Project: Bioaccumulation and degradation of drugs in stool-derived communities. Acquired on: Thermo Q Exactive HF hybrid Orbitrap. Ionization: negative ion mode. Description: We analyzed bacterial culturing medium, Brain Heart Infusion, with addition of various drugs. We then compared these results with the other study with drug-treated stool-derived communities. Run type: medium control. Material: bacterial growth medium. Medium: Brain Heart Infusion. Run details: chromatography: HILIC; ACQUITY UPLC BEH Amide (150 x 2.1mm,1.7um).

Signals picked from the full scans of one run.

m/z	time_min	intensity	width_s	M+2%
197.045	0.82	4.1e5	7	-
462.066	0.82	3.9e5	5	-
177.042	0.82	3.3e5	3	-
100.003	0.82	3.2e5	5	-
321.029	0.82	3.0e5	4	-
90.535	0.82	2.8e5	2	-
279.018	0.82	2.7e5	5	-
90.536	0.82	2.7e5	2	-
234.008	0.82	2.3e5	4	-
193.050	0.83	1.1e6	5	-
277.093	0.83	1.1e6	4	-
443.146	0.83	1.1e6	4	-
331.085	0.83	9.8e5	2	-
292.044	0.83	9.5e5	5	-
124.040	0.83	9.1e5	3	-
323.981	0.83	9.1e5	7	-
234.992	0.83	8.2e5	5	-
364.985	0.83	6.4e5	4	-
287.150	0.83	5.5e5	5	-
148.069	0.83	5.3e5	4	-
345.135	0.83	5.1e5	3	-
188.002	0.83	4.8e5	6	-
384.123	0.83	4.2e5	4	-
222.041	0.83	4.1e5	5	-
191.019	0.83	3.6e5	5	-
233.154	0.83	3.0e5	9	-
233.057	0.83	3.0e5	4	-
130.992	0.83	1.9e5	5	-
277.039	0.84	1.1e6	3	-
203.092	0.84	1.0e6	3	-
187.941	0.84	6.6e5	5	-
214.027	0.84	6.2e5	5	-
227.059	0.84	4.6e5	3	-
160.040	0.84	2.0e5	3	-
342.088	0.84	7.7e5	3	-
211.018	0.84	6.9e5	5	-
227.019	0.84	4.7e5	3	-
203.002	0.84	3.9e5	3	-
219.992	0.84	3.8e5	3	-
239.997	0.84	3.5e5	2	-
65.755	0.84	2.1e5	3	-
150.031	0.84	1.9e5	2	-
65.756	0.84	1.9e5	3	-
115.003	0.84	1.4e5	5	-
246.044	0.85	1.4e6	3	-
289.020	0.85	1.1e6	4	-
264.088	0.85	9.9e5	6	-
357.135	0.85	8.8e5	5	-
221.061	0.85	5.3e5	4	-
396.111	0.85	4.8e5	2	-
190.054	0.85	3.5e5	2	-
348.120	0.85	3.0e5	3	-
88.039	0.85	2.7e5	2	-
245.103	0.85	2.5e5	3	-
287.039	0.85	2.4e5	3	-
227.089	0.86	4.9e5	3	-
134.046	0.86	2.0e5	5	-
151.021	0.86	1.9e5	2	-
157.014	0.86	8.5e5	3	-
172.991	0.86	7.5e5	8	-
169.061	0.86	6.1e5	3	-
230.067	0.86	3.2e5	7	-
294.084	0.86	1.3e5	3	-
217.052	0.87	3.7e5	5	-
292.061	0.87	2.6e5	4	-
263.058	0.87	2.4e5	2	-
338.893	0.87	2.2e5	4	-
291.065	0.87	2.2e5	3	-
340.890	0.87	2.1e5	3	-
288.023	0.87	1.8e5	4	-
271.097	0.87	1.3e5	2	-
91.019	0.87	1.1e5	3	-
318.046	0.88	2.5e5	5	-
150.025	0.88	1.9e5	2	-
162.839	0.88	1.4e5	2	-
177.019	0.88	1.4e5	2	-
188.933	0.88	1.2e5	2	-
289.055	0.88	9.2e4	2	-
89.004	0.89	7.5e5	4	-
266.065	0.89	5.0e5	3	-
177.076	0.89	4.6e5	2	-
249.021	0.89	2.3e5	2	-
112.040	0.89	1.3e5	3	-
103.024	0.89	1.3e5	2	-
307.030	0.89	1.1e5	2	-
104.020	0.89	9.8e5	4	-
135.010	0.89	9.2e5	4	-
133.011	0.89	5.7e5	3	-
248.024	0.89	2.7e5	5	-
134.013	0.89	2.3e5	4	-
61.009	0.89	2.0e5	2	-
140.985	0.89	1.3e5	3	-
130.016	0.89	1.1e5	2	-
179.014	0.90	5.7e5	3	-
203.021	0.90	5.1e5	3	-
159.007	0.90	4.4e5	6	-
219.010	0.90	3.7e5	4	-
158.011	0.90	3.1e5	2	-
132.015	0.90	3.0e5	2	-
102.948	0.90	2.2e5	4	-
